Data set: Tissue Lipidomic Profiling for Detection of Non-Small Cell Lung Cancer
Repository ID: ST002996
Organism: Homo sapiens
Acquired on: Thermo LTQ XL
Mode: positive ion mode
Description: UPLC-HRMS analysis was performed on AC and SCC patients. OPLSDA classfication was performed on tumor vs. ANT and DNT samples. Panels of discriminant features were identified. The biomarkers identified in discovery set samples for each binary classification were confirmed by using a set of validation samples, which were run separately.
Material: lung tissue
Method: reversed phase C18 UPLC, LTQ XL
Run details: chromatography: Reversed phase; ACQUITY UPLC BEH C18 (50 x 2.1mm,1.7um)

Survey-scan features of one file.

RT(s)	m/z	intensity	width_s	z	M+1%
426	790.5976	4.7e3	14	-	-
426	265.0106	4.2e3	22	-	-
426	146.0823	4.0e3	19	-	-
429	766.5807	4.8e4	11	1	25
429	816.5937	7.5e3	14	1	47
435	601.5251	5.0e4	10	1	29
435	706.5253	1.3e4	18	-	-
437	707.5732	4.1e4	10	-	-
437	773.5394	2.4e4	19	1	34
437	725.5571	2.3e4	16	-	-
437	715.5526	2.1e4	8	2	53
437	176.2672	1.9e4	13	-	-
437	176.6379	1.5e4	10	-	-
437	707.6035	1.4e4	10	-	-
437	176.1477	1.2e4	10	-	-
437	703.2595	1.1e4	8	-	-
437	704.0805	8.3e3	8	-	-
437	703.9526	7.4e3	8	2	136
437	703.2755	6.8e3	10	-	-
437	704.2056	6.5e3	8	-	-
437	685.5719	6.4e3	8	-	-
437	766.5509	5.5e3	13	-	-
437	704.3143	5.0e3	8	-	-
437	776.5924	4.6e3	13	-	-
437	836.6216	4.0e3	10	-	-
440	339.2930	5.4e4	24	-	-
440	703.6268	4.3e4	21	-	-
442	703.6708	4.4e4	10	-	-
442	703.6505	2.8e4	13	-	-
442	780.2387	2.4e4	15	-	-
442	701.6373	1.9e4	10	-	-
442	700.6418	1.8e4	13	-	-
442	701.5891	1.8e4	10	-	-
445	874.2782	5.9e4	13	-	-
445	702.5854	5.4e4	13	-	-
445	637.6964	4.0e4	10	-	-
445	634.5115	3.9e4	10	-	-
445	733.6260	3.8e4	10	-	-
445	731.5007	3.8e4	10	-	-
445	635.3691	3.7e4	10	-	-
